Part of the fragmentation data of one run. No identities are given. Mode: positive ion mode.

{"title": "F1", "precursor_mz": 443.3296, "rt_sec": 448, "data": {"97.0654": 82, "105.0363": 90, "107.9691": 67, "121.0966": 56, "123.1154": 86, "157.0867": 83, "158.9580": 56, "161.1308": 100, "185.0775": 76, "188.9120": 56, "204.0853": 83, "221.0798": 46, "226.9416": 87, "235.1359": 74, "235.9392": 39, "249.0785": 60, "279.7603": 100, "289.1616": 67, "315.1315": 47, "337.2112": 40, "348.8620": 46, "357.1365": 57, "371.1778": 86, "383.1181": 65, "421.6997": 65, "427.2884": 57, "439.8649": 54, "441.3353": 62}}

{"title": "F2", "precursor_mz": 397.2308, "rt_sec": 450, "data": {"110.0596": 44, "123.0448": 52, "137.1335": 42, "139.0770": 42, "143.1075": 36, "149.0168": 41, "151.1452": 39, "162.1049": 39, "189.0872": 39, "201.0941": 37, "209.0508": 37, "213.1567": 50, "215.0349": 38, "220.1133": 68, "223.1323": 36, "233.0898": 37, "247.2446": 49, "271.1326": 100, "272.1371": 39, "281.1469": 40, "287.1753": 38, "304.0737": 35, "337.2004": 39, "341.1843": 81, "342.1851": 39, "352.2156": 37, "356.1520": 40, "397.2263": 35}}

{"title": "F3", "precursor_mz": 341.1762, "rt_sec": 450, "data": {"105.0027": 18, "109.0971": 11, "110.9737": 23, "115.0634": 12, "119.0174": 12, "119.0854": 13, "121.0682": 12, "128.9864": 23, "131.0840": 12, "133.1014": 13, "147.0479": 11, "151.0507": 12, "154.0338": 11, "165.0222": 18, "168.0962": 12, "171.0354": 11, "175.1501": 12, "184.0394": 21, "197.0491": 12, "201.0524": 12, "205.0570": 11, "211.0594": 20, "223.0614": 23, "223.1501": 18, "229.1596": 14, "287.1416": 11, "311.1382": 11, "341.1784": 100}}

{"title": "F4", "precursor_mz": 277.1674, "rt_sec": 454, "data": {"105.0707": 31, "117.0695": 56, "119.0869": 34, "121.0678": 34, "128.0633": 36, "131.0849": 43, "133.1015": 38, "135.0810": 30, "141.0713": 32, "142.0799": 41, "143.0855": 88, "145.1001": 39, "155.0872": 47, "156.0937": 37, "157.1027": 51, "159.1151": 33, "171.1170": 32, "179.0889": 36, "180.0943": 29, "181.1024": 49, "182.1112": 27, "183.1163": 100, "184.1221": 32, "185.0975": 27, "185.1305": 45, "194.1040": 28, "207.1185": 40, "211.1102": 33}}

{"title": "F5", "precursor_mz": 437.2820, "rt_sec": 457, "data": {"139.9819": 15, "141.0908": 12, "148.0488": 13, "150.1240": 9, "224.9133": 12, "240.9203": 9, "267.0491": 13, "269.0954": 13, "295.0764": 11, "315.2726": 9, "326.8795": 12, "332.1927": 15, "347.2244": 12, "349.1999": 16, "351.2261": 11, "367.2409": 11, "368.8635": 13, "371.1911": 13, "385.2593": 12, "392.2832": 12, "397.2297": 10, "403.1617": 9, "403.2789": 100, "404.2845": 21, "404.4014": 9, "405.2852": 32, "419.2835": 12, "435.3226": 10}}

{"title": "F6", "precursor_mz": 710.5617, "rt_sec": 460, "data": {"158.9654": 5, "226.9510": 4, "265.1790": 4, "295.1583": 4, "304.9101": 4, "305.9083": 4, "309.1750": 5, "336.2211": 4, "353.1382": 4, "353.2691": 5, "355.0068": 6, "355.2232": 100, "355.3031": 5, "356.2283": 40, "356.3392": 4, "357.2320": 7, "377.2026": 4, "378.3332": 41, "379.2262": 30, "379.3344": 8, "380.2289": 5, "380.3296": 10, "381.2261": 4, "389.2656": 4, "460.8659": 4, "580.8399": 5, "647.1062": 6, "708.3977": 5}}

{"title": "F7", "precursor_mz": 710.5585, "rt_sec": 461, "data": {"135.1199": 8, "158.9702": 7, "183.9039": 7, "187.0914": 9, "193.1198": 9, "270.1995": 8, "333.2423": 7, "352.2109": 7, "355.2228": 100, "356.2256": 20, "357.2861": 7, "378.3344": 59, "379.1581": 11, "379.2289": 27, "379.3383": 12, "381.1914": 9, "382.7355": 8, "400.9065": 8, "403.2689": 8, "444.7902": 10, "459.8661": 10, "464.3324": 10, "493.3808": 8, "501.4144": 9, "572.0855": 8, "614.2473": 8, "653.3320": 8, "664.2324": 9}}

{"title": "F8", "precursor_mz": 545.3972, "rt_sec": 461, "data": {"95.0502": 8, "129.9854": 11, "140.1446": 8, "191.1226": 6, "207.9955": 8, "226.9590": 8, "258.9128": 6, "287.1913": 8, "294.9392": 6, "296.1229": 11, "319.1782": 8, "350.8862": 7, "358.1405": 11, "363.0912": 6, "379.2434": 6, "387.2887": 10, "405.2375": 8, "409.2899": 7, "413.2734": 9, "419.0627": 10, "428.8314": 7, "441.3384": 6, "459.2773": 8, "459.3669": 8, "479.8248": 10, "506.4044": 8, "518.5730": 7, "545.4000": 100}}

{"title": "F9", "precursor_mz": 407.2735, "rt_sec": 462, "data": {"91.0573": 7, "123.0599": 12, "127.1108": 8, "138.9828": 9, "149.0213": 7, "151.1106": 9, "163.1095": 10, "171.0631": 7, "182.1083": 9, "185.0880": 9, "193.1558": 7, "203.1392": 12, "205.1667": 9, "214.0171": 9, "231.9027": 7, "266.8862": 11, "274.9111": 8, "281.1695": 9, "281.2496": 9, "283.1921": 13, "287.2556": 11, "295.1590": 25, "296.1529": 10, "308.2376": 10, "309.2517": 8, "349.1736": 9, "373.3025": 10, "407.2723": 100}}

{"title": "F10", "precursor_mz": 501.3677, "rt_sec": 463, "data": {"139.0111": 5, "140.1420": 4, "163.0766": 7, "181.0920": 6, "193.0813": 5, "203.1394": 4, "213.1041": 7, "225.0774": 6, "246.8845": 6, "258.0366": 5, "287.1176": 7, "303.1127": 9, "330.1367": 5, "331.1753": 8, "332.2699": 5, "343.1277": 4, "365.3288": 4, "385.0640": 5, "398.2457": 5, "409.8504": 5, "410.1606": 6, "416.2368": 5, "439.2345": 5, "441.3140": 5, "471.3020": 4, "486.3342": 5, "499.2761": 7, "501.3748": 100}}

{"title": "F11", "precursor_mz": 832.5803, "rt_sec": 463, "data": {"184.0708": 32, "185.0719": 17, "194.2307": 12, "244.1311": 15, "245.0835": 16, "250.9001": 17, "292.2661": 13, "294.9328": 20, "319.1858": 13, "353.2654": 15, "356.2717": 19, "408.2726": 13, "410.8945": 14, "413.2619": 13, "420.9232": 13, "445.3409": 13, "504.8837": 12, "519.3491": 17, "653.3533": 19, "770.0857": 19, "814.5894": 100, "814.7050": 15, "814.8214": 15, "815.5889": 30, "815.7250": 12, "816.5906": 14, "826.7377": 15, "830.5692": 15}}

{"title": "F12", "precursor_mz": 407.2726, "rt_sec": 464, "data": {"93.0739": 13, "101.0244": 12, "104.1061": 13, "109.1031": 12, "111.0492": 10, "123.0424": 12, "125.0751": 18, "131.0884": 14, "153.1259": 14, "183.1169": 10, "184.0769": 14, "185.1233": 11, "202.9352": 10, "205.1583": 17, "207.1413": 15, "207.9470": 12, "263.1348": 14, "267.1238": 12, "281.1740": 59, "291.2327": 11, "295.1514": 49, "315.2231": 12, "316.0363": 12, "347.2927": 10, "349.1702": 10, "389.2381": 13, "405.2250": 17, "407.2770": 100}}

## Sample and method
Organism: Acropora yongei
MS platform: maXis
Preparation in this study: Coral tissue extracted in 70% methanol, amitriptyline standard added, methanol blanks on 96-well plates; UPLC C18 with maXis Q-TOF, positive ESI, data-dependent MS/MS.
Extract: 70% methanol
Method: C18 UPLC, positive ESI, maXis Q-TOF
Material: coral tissue extract
Project: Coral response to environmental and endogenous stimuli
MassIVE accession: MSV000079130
